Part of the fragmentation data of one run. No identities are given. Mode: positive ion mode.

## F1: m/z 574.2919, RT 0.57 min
Ion m/z  Abund
104.109  3
184.076  2
288.075  2
415.201  2
454.164  2
459.270  1
513.191  2
514.176  10
514.199  3
515.215  29
538.293  1
556.294  3
557.391  2
574.291  100

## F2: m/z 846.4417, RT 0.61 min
Ion m/z  Abund
119.086  13
135.080  4
281.138  10
295.117  2
397.199  3
415.210  100
432.236  42
846.437  16

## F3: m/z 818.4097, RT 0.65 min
Ion m/z  Abund
119.085  10
135.080  3
281.138  5
387.183  19
404.205  10
415.211  100
432.237  52
818.411  22

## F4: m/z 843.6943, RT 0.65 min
Ion m/z  Abund
415.212  6
416.211  5
426.138  3
429.180  3
429.207  5
429.245  6
429.291  6
437.194  5
453.168  100
454.162  2
455.170  15
456.171  12
457.152  4
457.176  6

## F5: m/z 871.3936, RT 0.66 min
Ion m/z  Abund
453.166  13
454.170  25
455.168  85
456.171  100
457.171  63

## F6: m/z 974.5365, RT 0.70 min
Ion m/z  Abund
184.072  4
524.303  2
542.322  84
559.306  3
560.331  100
974.531  14

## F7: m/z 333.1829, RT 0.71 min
Ion m/z  Abund
105.033  10
106.039  10
149.058  100
150.061  88
224.062  6
316.126  34
333.180  81

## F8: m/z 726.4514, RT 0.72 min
Ion m/z  Abund
119.085  12
135.081  4
277.215  2
281.138  7
295.225  5
415.210  100
432.237  41
453.169  2
726.448  5

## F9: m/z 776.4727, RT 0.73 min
Ion m/z  Abund
119.085  10
135.080  3
281.137  6
327.233  2
362.270  3
415.211  100
432.236  37
453.167  4
454.171  5
455.167  13
456.172  12
776.473  5

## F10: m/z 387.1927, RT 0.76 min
Ion m/z  Abund
83.050  4
175.015  35
227.046  3
231.078  6
258.059  2
275.067  10
313.120  6
314.123  21
331.130  100
369.188  2
370.186  31
387.193  83

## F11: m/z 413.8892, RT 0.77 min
Ion m/z  Abund
91.052  6
107.096  7
119.086  100
129.059  6
130.069  5
133.065  36
134.062  8
135.081  22
199.129  15
261.100  6
261.116  8
263.129  63
279.127  16
397.205  55

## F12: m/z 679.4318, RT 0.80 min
Ion m/z  Abund
264.197  3
341.178  50
358.049  3
359.191  95
377.199  5
383.212  3
385.196  3
437.192  7
453.166  24
559.152  3
619.116  3
661.394  5
661.419  16
679.427  100

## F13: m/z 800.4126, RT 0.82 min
Ion m/z  Abund
119.085  10
135.080  3
281.139  6
313.118  13
369.181  63
386.208  30
415.211  100
432.237  25
453.166  9
454.168  9
800.411  26

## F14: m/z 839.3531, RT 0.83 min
Ion m/z  Abund
425.145  55
453.167  100
455.167  5
779.390  3
839.349  26

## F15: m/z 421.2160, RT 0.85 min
Ion m/z  Abund
153.072  9
198.963  1
230.064  1
275.005  2
287.145  16
300.983  1
341.181  2
343.186  11
343.204  2
359.187  2
361.201  9
379.222  2
386.269  1
421.218  100

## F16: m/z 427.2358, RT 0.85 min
Ion m/z  Abund
59.062  23
89.059  1
276.113  1
284.183  1
349.191  5
365.190  1
365.209  2
392.240  1
409.311  2
410.313  5
427.235  100

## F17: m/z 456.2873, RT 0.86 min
Ion m/z  Abund
59.062  11
88.113  73
119.083  3
336.201  5
344.939  4
360.187  7
439.259  7
439.324  8
453.189  4
456.288  100

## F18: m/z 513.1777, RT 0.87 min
Ion m/z  Abund
98.975  3
110.978  3
185.015  4
233.046  4
247.057  2
259.056  3
289.068  3
319.080  6
319.099  3
379.105  10
453.158  55
471.178  3
496.202  5
513.178  100

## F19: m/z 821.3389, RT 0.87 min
Ion m/z  Abund
407.136  14
407.182  23
435.156  2
437.191  32
453.164  100

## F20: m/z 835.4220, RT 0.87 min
Ion m/z  Abund
287.145  3
420.189  3
420.221  3
421.217  100
437.194  25
439.226  4
453.163  3
775.402  7
835.414  55

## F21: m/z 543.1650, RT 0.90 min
Ion m/z  Abund
184.072  9
185.078  2
337.021  2
414.053  2
437.184  1
449.145  2
469.117  4
470.115  13
481.132  2
483.176  4
487.104  54
507.195  2
526.184  14
543.167  100

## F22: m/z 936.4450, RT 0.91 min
Ion m/z  Abund
119.085  8
135.079  3
281.135  9
393.088  5
415.211  100
432.237  27
449.148  63
453.188  3
505.218  8
522.237  31
616.176  5
919.398  4
919.424  3
936.439  45

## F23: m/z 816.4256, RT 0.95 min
Ion m/z  Abund
119.085  22
133.063  11
251.127  48
261.111  16
263.131  17
281.135  10
385.201  30
402.224  32
415.211  100
432.240  28
439.246  53
457.253  14
474.282  57
816.421  40

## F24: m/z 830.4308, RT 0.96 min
Ion m/z  Abund
119.086  14
263.129  4
281.138  10
343.129  10
397.202  10
398.206  6
399.195  68
414.226  4
415.209  100
416.220  41
417.223  3
432.237  40
813.404  3
830.421  46

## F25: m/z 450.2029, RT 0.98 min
Ion m/z  Abund
119.085  37
135.081  4
260.989  7
261.996  3
337.022  13
338.025  12
377.096  3
377.195  3
393.084  11
394.091  40
406.219  4
421.256  4
433.174  100
450.207  16

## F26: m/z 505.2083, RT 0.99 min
Ion m/z  Abund
90.092  3
105.070  3
136.085  2
151.023  5
337.025  59
381.181  6
393.086  100
408.341  21
423.168  9
425.374  9
445.064  9
449.144  86
488.255  18
505.215  2

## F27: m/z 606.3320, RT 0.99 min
Ion m/z  Abund
88.112  3
102.129  22
294.242  2
369.186  3
433.151  8
509.418  9
526.426  7
526.442  4
564.194  3
571.251  26
571.292  8
588.393  2
589.267  12
606.333  100

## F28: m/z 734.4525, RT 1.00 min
Ion m/z  Abund
184.073  30
230.248  91
349.092  14
365.137  18
366.137  24
399.187  14
405.166  62
421.219  12
422.173  13
422.193  17
422.214  15
616.185  18
674.319  30
734.462  100

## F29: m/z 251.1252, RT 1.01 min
Ion m/z  Abund
77.040  5
79.054  4
81.075  3
105.071  10
117.070  4
119.085  4
121.028  6
133.064  100
135.079  5
149.023  36
163.074  5
177.050  9
181.083  10
251.126  12

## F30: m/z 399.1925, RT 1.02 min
Ion m/z  Abund
83.050  5
119.086  40
227.045  12
235.149  8
237.160  7
283.109  6
287.066  12
287.082  5
299.163  10
321.217  6
338.966  15
339.169  7
343.129  100
399.195  88

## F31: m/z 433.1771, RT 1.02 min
Ion m/z  Abund
91.056  2
119.086  32
120.089  20
129.056  2
133.066  3
135.080  16
136.084  6
147.064  3
281.139  8
282.142  9
392.167  3
415.327  3
416.214  100

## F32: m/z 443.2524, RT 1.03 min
Ion m/z  Abund
59.064  32
119.084  13
147.113  4
256.964  5
263.118  11
305.229  3
339.016  15
357.016  11
365.172  6
383.031  8
383.190  16
398.200  16
425.265  2
443.251  100

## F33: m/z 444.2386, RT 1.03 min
Ion m/z  Abund
59.065  7
102.130  17
102.139  3
119.086  24
133.065  3
135.084  5
279.136  4
293.143  14
343.125  5
399.205  4
409.281  25
427.183  4
427.209  100
427.309  8

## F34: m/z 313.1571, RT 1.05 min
Ion m/z  Abund
65.041  3
91.055  82
121.028  3
149.023  100
205.085  26
215.142  3
239.070  5

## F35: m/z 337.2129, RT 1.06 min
Ion m/z  Abund
59.062  3
133.063  14
147.080  4
159.118  5
187.108  2
187.122  3
214.958  10
216.943  6
277.177  3
279.093  4
284.216  3
302.214  7
319.260  6
337.211  100

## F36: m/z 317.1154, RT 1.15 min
Ion m/z  Abund
83.083  4
98.977  5
196.914  4
196.954  5
214.959  4
236.245  5
256.965  37
257.012  3
264.241  14
274.977  13
282.249  35
300.239  7
300.257  23
317.114  100

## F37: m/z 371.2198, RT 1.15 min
Ion m/z  Abund
59.063  100
111.050  5
133.059  8
141.073  8
145.103  17
157.109  12
203.142  20
262.098  59
268.265  63
280.105  31
353.210  13
353.236  18
353.292  9
354.294  13

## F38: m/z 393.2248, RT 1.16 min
Ion m/z  Abund
71.085  6
149.023  100
150.031  25
151.025  74
167.036  17
184.074  36
333.136  12
358.281  98
393.220  85

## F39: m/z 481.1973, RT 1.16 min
Ion m/z  Abund
159.085  1
184.075  8
185.076  3
195.042  2
223.061  3
275.002  1
282.047  4
300.987  3
343.187  5
421.153  1
421.175  6
421.228  10
437.264  8
481.193  100

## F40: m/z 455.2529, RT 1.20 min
Ion m/z  Abund
59.062  64
105.111  3
149.020  8
317.175  8
420.235  2
427.327  5
455.253  100

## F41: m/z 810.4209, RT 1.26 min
Ion m/z  Abund
104.108  13
207.107  5
263.123  7
397.199  100
414.227  11
441.259  5
559.298  5
566.320  5
582.298  8
748.291  8
750.296  12
750.417  8
792.487  5
793.530  34

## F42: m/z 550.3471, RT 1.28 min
Ion m/z  Abund
104.108  4
119.084  4
161.018  2
361.281  1
367.284  2
399.174  2
447.240  3
449.166  2
477.216  3
477.235  2
491.272  28
533.256  12
542.312  1
550.345  100

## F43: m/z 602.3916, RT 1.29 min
Ion m/z  Abund
104.108  3
184.073  12
526.325  6
544.337  100
602.389  9

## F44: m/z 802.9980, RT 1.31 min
Ion m/z  Abund
104.108  16
184.076  33
483.257  16
502.329  19
507.242  12
520.340  84
526.327  10
542.323  100
543.336  14
544.335  33
545.342  12
558.301  9
566.321  45
566.361  6

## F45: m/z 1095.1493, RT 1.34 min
Ion m/z  Abund
104.109  1
544.342  1
558.291  1
558.355  1
582.295  1
822.988  1
823.476  2
834.984  1
835.479  1
1022.535  1
1087.667  1
1088.678  1
1091.662  1
1095.147  100

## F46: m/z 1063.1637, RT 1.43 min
Ion m/z  Abund
104.105  2
184.074  2
483.248  3
484.257  2
502.324  2
508.245  2
518.331  2
520.336  17
542.317  8
543.316  6
544.338  19
566.327  2
1061.645  2
1063.161  100

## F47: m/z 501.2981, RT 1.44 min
Ion m/z  Abund
59.063  38
119.088  10
124.999  5
130.001  11
184.074  17
186.080  22
188.089  8
273.168  2
313.271  85
318.277  24
416.211  18
441.135  3
442.275  100
484.258  6

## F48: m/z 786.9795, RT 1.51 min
Ion m/z  Abund
104.107  6
184.075  9
496.337  4
496.358  3
502.339  3
515.305  4
518.332  3
519.320  3
534.292  7
539.307  2
558.289  3
755.540  2
768.486  2
786.980  100

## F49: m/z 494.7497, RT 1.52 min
Ion m/z  Abund
86.099  6
88.118  3
104.109  30
124.998  9
166.060  5
184.072  100
364.177  4
365.179  4
459.386  4
476.317  20
477.296  4

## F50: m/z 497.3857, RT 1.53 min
Ion m/z  Abund
86.097  5
104.107  15
105.111  5
125.000  8
184.073  100
185.076  45
314.277  6
479.332  38
495.749  5

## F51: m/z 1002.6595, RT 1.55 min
Ion m/z  Abund
104.106  1
184.072  1
478.328  1
496.339  5
510.352  1
518.318  2
754.990  2
910.524  1
954.569  1
991.670  12
992.657  1
1002.657  100

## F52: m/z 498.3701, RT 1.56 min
Ion m/z  Abund
86.097  5
104.107  24
105.110  9
125.000  6
184.073  100
185.076  47
186.077  35
313.273  3
314.276  3
315.278  6
421.260  3
478.330  3
480.334  57
496.751  6

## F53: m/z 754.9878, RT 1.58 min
Ion m/z  Abund
104.107  8
184.073  9
386.063  2
459.247  19
478.329  13
494.755  2
496.337  71
507.318  3
518.318  92
519.331  3
754.988  100

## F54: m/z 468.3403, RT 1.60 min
Ion m/z  Abund
89.060  10
104.108  4
125.004  3
133.085  19
177.112  10
184.073  4
195.126  3
239.150  2
265.175  3
283.176  100
451.364  25
468.345  65

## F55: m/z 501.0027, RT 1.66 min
Ion m/z  Abund
86.095  8
104.106  30
105.109  4
128.008  9
184.067  11
184.078  11
185.077  11
186.079  23
187.078  6
313.273  15
442.263  100
482.352  28
483.332  46
498.356  31

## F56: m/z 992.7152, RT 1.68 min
Ion m/z  Abund
184.073  13
478.327  8
479.331  8
496.339  100
497.342  95
599.438  6
600.442  8
989.481  9

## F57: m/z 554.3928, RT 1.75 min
Ion m/z  Abund
104.107  3
184.072  12
478.326  6
496.338  100
554.390  10

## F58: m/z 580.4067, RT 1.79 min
Ion m/z  Abund
104.107  2
184.073  11
504.342  6
522.355  100
580.405  11

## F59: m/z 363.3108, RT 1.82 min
Ion m/z  Abund
59.063  12
89.061  21
124.970  8
133.086  36
177.115  15
187.007  6
195.122  100
208.993  6
225.021  9
227.036  18
303.213  74
303.239  25
310.210  8
321.228  28

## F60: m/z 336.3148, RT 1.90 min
Ion m/z  Abund
89.060  27
133.085  8
151.096  100
169.157  3
301.285  3
319.285  44
336.318  38

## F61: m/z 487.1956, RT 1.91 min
Ion m/z  Abund
104.107  1
184.072  1
219.056  14
353.126  8
353.147  1
384.282  1
427.236  2
428.291  14
428.312  1
487.200  100

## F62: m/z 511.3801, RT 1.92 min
Ion m/z  Abund
86.097  4
104.108  21
105.111  5
125.000  5
184.073  100
185.076  28
328.292  5
434.273  2
493.348  47
509.719  4

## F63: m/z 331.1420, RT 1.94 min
Ion m/z  Abund
91.053  5
149.026  5
150.027  6
205.098  11
206.090  4
220.124  100
223.148  5
234.135  6
235.148  75
237.164  6
281.104  9
295.230  8
314.159  5
331.147  25

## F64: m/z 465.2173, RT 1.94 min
Ion m/z  Abund
119.087  13
131.084  6
167.059  6
197.074  11
220.123  36
223.150  11
225.068  8
235.148  100
237.164  32
281.103  10
299.115  8
313.140  10
331.144  60
465.218  32

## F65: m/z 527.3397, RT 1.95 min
Ion m/z  Abund
89.060  21
133.085  30
134.089  9
177.112  14
178.115  6
221.141  5
239.151  4
240.153  3
283.172  5
327.202  100
328.205  96
510.409  33
525.756  3
527.343  10

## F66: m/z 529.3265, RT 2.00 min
Ion m/z  Abund
104.108  7
327.291  3
329.206  3
330.206  2
433.270  2
445.201  2
463.215  2
470.264  2
492.274  2
492.343  11
499.791  7
512.414  2
527.656  2
529.329  100

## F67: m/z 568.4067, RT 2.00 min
Ion m/z  Abund
104.108  2
184.072  11
492.344  5
510.354  100
568.406  12

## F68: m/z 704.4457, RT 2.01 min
Ion m/z  Abund
124.999  1
184.073  18
510.352  7
516.365  3
521.357  1
532.341  4
538.819  1
539.332  2
548.334  1
584.280  2
645.332  1
646.414  13
686.427  1
704.450  100

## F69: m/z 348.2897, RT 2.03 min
Ion m/z  Abund
107.087  6
121.103  4
165.131  3
220.125  7
235.149  9
237.183  4
277.214  6
295.228  35
313.242  4
313.273  6
331.006  6
331.213  4
331.252  15
348.293  100

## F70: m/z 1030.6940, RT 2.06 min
Ion m/z  Abund
184.075  2
510.354  13
511.373  1
532.330  5
548.318  4
700.444  1
713.273  1
729.477  1
865.511  1
938.566  2
939.622  1
1012.623  1
1019.701  8
1030.692  100

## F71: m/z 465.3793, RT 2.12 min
Ion m/z  Abund
213.049  8
283.173  16
292.298  6
293.303  28
310.310  6
311.311  21
345.207  100
363.218  18
391.278  5
405.221  21
447.277  5
447.302  17
448.236  11
465.375  11

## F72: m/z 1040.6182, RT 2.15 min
Ion m/z  Abund
492.343  2
508.374  10
509.379  14
510.354  100
1040.625  24

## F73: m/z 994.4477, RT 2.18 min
Ion m/z  Abund
321.027  2
335.180  5
377.091  18
433.153  88
464.319  3
489.213  100
506.243  28
805.025  2
865.294  23
921.356  12
977.422  29
994.446  53

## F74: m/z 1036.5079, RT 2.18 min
Ion m/z  Abund
119.086  3
397.199  7
411.181  3
531.273  100
548.299  46
1036.509  26

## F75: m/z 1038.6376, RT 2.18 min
Ion m/z  Abund
119.085  3
397.196  3
399.210  2
412.180  2
508.375  100
531.271  26
532.279  45
533.280  38
548.297  10
549.300  20
550.305  15
1038.643  20

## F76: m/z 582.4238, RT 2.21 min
Ion m/z  Abund
184.073  36
506.357  3
524.369  100
582.420  12

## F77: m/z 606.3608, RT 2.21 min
Ion m/z  Abund
146.980  3
184.073  4
341.302  5
487.279  23
546.353  100

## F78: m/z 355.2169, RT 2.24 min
Ion m/z  Abund
295.193  100
313.204  38
331.215  4
355.215  8

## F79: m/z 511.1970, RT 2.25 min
Ion m/z  Abund
104.107  3
124.999  1
184.072  14
185.077  4
258.104  1
377.082  1
455.133  38
473.155  4
493.354  7
511.196  100

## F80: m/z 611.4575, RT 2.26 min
Ion m/z  Abund
184.072  18
295.193  86
313.203  46
331.212  3
355.218  10
373.222  4
524.366  56
551.431  100
569.440  18
611.450  13

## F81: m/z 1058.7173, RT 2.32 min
Ion m/z  Abund
104.108  1
184.073  1
524.368  5
525.379  2
526.374  1
538.391  1
546.353  2
797.045  1
797.541  1
802.584  1
1047.735  10
1048.729  1
1055.311  1
1058.721  100

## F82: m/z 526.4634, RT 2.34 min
Ion m/z  Abund
86.098  5
104.108  26
105.111  10
106.112  2
125.000  6
184.074  100
185.076  48
186.078  34
342.307  3
343.311  6
449.291  3
506.359  2
508.366  68
524.690  6

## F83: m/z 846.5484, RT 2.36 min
Ion m/z  Abund
104.108  1
184.073  13
478.327  1
487.276  1
524.376  1
546.351  2
547.358  1
784.541  2
792.517  19
810.525  10
816.515  2
828.533  30
846.544  100

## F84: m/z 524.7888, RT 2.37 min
Ion m/z  Abund
60.084  3
86.098  7
104.108  26
125.001  13
166.063  6
184.074  84
184.963  6
185.072  3
258.111  11
341.305  23
447.287  10
506.359  100
507.360  3
522.695  13

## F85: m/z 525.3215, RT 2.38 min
Ion m/z  Abund
86.098  7
104.108  29
105.112  13
125.001  11
166.063  4
184.073  84
185.076  49
258.110  6
259.113  3
341.305  4
342.308  15
448.289  7
507.362  100
523.693  12

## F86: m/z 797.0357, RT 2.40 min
Ion m/z  Abund
104.108  5
184.074  6
487.275  16
506.361  7
524.368  72
546.350  100
797.035  80

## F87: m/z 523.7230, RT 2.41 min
Ion m/z  Abund
86.097  4
104.108  23
125.000  6
184.073  100
258.109  3
341.306  7
447.286  3
506.360  46

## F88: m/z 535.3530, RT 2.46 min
Ion m/z  Abund
104.107  10
184.074  8
195.058  2
341.304  5
356.201  2
447.287  2
487.278  17
490.313  7
505.820  2
506.358  22
508.323  7
524.372  54
526.349  6
535.355  100

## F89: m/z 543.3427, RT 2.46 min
Ion m/z  Abund
104.108  8
162.947  1
240.099  1
341.305  3
447.217  1
447.284  1
459.218  3
477.228  1
503.241  1
506.286  3
506.356  13
513.806  6
541.600  1
543.344  100

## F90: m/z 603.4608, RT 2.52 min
Ion m/z  Abund
59.063  2
262.045  2
321.208  100
339.220  33
357.241  3
368.340  2
384.335  5
437.192  3
478.328  2
546.353  3
586.414  3
603.463  90

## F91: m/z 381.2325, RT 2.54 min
Ion m/z  Abund
260.961  3
321.208  100
339.219  25
357.233  2
381.235  9

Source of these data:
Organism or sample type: Rattus norvegicus
Sample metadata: treatment: ad libitum feeding; genotype: high capacity runner; feeding state: Fast; method: reversed phase LC-QTOF; time: 52 weeks of diet; material: plasma
Project: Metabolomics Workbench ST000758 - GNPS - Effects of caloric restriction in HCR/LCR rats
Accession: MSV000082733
